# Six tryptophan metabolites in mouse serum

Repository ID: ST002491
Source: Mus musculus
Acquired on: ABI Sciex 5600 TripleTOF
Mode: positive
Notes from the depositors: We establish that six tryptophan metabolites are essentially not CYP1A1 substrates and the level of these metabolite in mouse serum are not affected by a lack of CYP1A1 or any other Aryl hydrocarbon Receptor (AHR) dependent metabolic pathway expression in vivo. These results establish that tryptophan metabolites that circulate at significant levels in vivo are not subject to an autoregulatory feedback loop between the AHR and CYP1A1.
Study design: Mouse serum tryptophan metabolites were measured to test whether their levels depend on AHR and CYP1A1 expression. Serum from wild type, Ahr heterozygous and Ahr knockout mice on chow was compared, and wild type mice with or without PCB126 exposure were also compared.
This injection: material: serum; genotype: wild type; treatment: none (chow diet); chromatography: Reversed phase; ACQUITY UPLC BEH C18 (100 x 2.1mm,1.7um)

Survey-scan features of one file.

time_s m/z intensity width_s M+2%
562 381.1868 4.2e2 44 -
565 298.1381 2.0e3 16 -
565 773.9410 2.0e3 16 -
565 572.2162 1.9e3 34 57
565 306.1251 1.8e3 23 -
565 308.1234 1.5e3 18 -
565 669.3980 1.4e3 13 -
565 820.8641 1.4e3 8 -
565 613.3328 1.3e3 10 -
565 610.2311 1.2e3 26 -
565 507.3092 1.2e3 8 -
565 804.8964 1.1e3 21 -
565 287.1126 8.9e2 13 -
565 819.8734 7.7e2 26 -
565 211.1322 7.4e2 18 -
565 839.3452 7.0e2 23 -
567 814.3952 1.5e3 21 -
567 253.1397 1.3e3 23 -
567 567.2114 9.8e2 23 -
567 504.7620 9.5e2 23 -
567 797.4254 7.7e2 18 -
567 478.7657 7.7e2 16 -
567 713.4257 6.2e2 13 -
567 575.2137 5.2e2 31 -
570 827.3578 2.1e3 26 -
570 245.1637 1.3e3 28 -
570 833.3772 8.4e2 28 -
570 277.6248 7.8e2 34 -
572 355.1073 2.6e3 13 -
572 225.1483 2.1e3 13 -
572 305.1330 1.7e3 23 -
572 541.2764 1.1e3 16 -
572 577.2502 1.1e3 18 -
572 576.2373 9.3e2 34 -
572 810.8864 8.4e2 16 -
572 592.2223 7.6e2 31 -
575 413.1770 2.6e3 26 -
575 531.3065 2.6e3 16 -
575 551.3362 1.4e3 18 -
575 339.1776 1.3e3 10 -
